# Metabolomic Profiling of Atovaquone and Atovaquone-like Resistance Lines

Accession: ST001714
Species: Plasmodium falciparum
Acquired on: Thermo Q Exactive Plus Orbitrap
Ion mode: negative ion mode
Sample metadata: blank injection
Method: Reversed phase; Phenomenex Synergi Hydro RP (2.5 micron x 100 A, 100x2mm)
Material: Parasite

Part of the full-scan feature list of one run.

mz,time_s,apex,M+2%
308.260,1128,1.5e5,-
495.381,1128,1.1e5,-
340.250,1128,6.0e4,-
487.376,1128,5.8e4,-
485.360,1128,4.1e5,-
328.213,1128,4.0e5,-
324.179,1128,3.8e5,-
335.211,1128,3.5e5,29
255.208,1128,2.7e5,-
347.205,1128,2.4e5,-
251.096,1128,2.4e5,-
542.418,1128,2.3e5,-
511.375,1128,2.2e5,-
471.344,1128,2.0e5,-
345.240,1128,1.9e5,-
250.218,1128,1.8e5,-
525.391,1128,1.7e5,-
340.286,1128,1.1e5,-
459.344,1128,1.0e5,-
362.230,1128,9.4e4,-
498.392,1128,8.0e4,-
387.323,1128,7.6e4,-
338.271,1128,7.5e4,-
543.402,1128,7.2e4,-
255.124,1128,6.5e4,-
278.153,1128,6.4e4,-
556.397,1128,6.0e4,-
473.360,1128,5.8e4,-
467.161,1129,1.5e5,-
271.203,1129,1.4e5,-
577.434,1129,1.2e5,-
527.407,1129,1.2e5,-
299.198,1129,1.1e5,-
598.444,1129,1.0e5,-
402.286,1129,8.5e4,-
491.311,1129,6.4e4,-
554.418,1129,6.4e4,-
403.231,1129,5.7e4,-
553.386,1130,4.2e5,-
384.240,1130,2.9e5,-
537.355,1130,2.0e5,-
541.386,1130,1.9e5,-
633.460,1130,1.2e5,-
610.444,1130,1.1e5,-
389.245,1130,9.4e4,-
557.381,1130,8.9e4,-
346.179,1130,7.0e4,-
597.413,1130,6.9e4,-
512.407,1130,6.5e4,-
370.308,1130,6.1e4,-
400.290,1130,5.7e4,-
416.227,1130,2.7e5,-
524.407,1130,1.8e5,-
317.200,1130,1.8e5,-
508.376,1130,1.7e5,-
308.187,1130,1.7e5,-
299.271,1130,1.4e5,-
592.434,1130,1.0e5,-
501.355,1130,9.7e4,-
609.413,1130,9.6e4,-
720.529,1130,8.8e4,-
645.461,1130,7.6e4,-
371.224,1130,5.9e4,-
372.220,1131,2.7e5,-
279.208,1131,2.3e5,-
318.192,1131,2.0e5,-
415.231,1131,1.3e5,-
621.413,1131,1.3e5,-
301.250,1131,1.2e5,-
319.197,1131,7.5e4,-
575.368,1131,6.9e4,-
582.485,1131,6.5e4,-
499.376,1131,5.9e4,-
357.276,1131,3.1e5,-
392.206,1131,2.5e5,-
485.324,1131,1.0e5,-
335.234,1131,9.3e4,-
526.423,1131,9.2e4,-
569.381,1131,8.5e4,-
566.417,1131,8.4e4,-
367.224,1131,8.3e4,-
305.201,1131,6.5e4,-
374.217,1131,6.2e4,-
594.449,1131,6.1e4,-
269.224,1131,6.0e4,-
595.434,1131,5.9e4,-
400.326,1132,2.8e5,-
457.402,1132,2.0e5,-
561.402,1132,1.4e5,-
434.310,1132,1.4e5,-
254.213,1133,5.8e4,-
321.213,1133,5.8e4,-
433.314,1133,6.9e4,-
332.271,1133,6.0e4,-
294.171,1134,3.0e5,-
375.229,1134,6.1e4,-
321.255,1134,6.6e4,-
337.286,1135,2.5e5,-
418.316,1135,2.2e5,-
362.255,1135,1.9e5,-
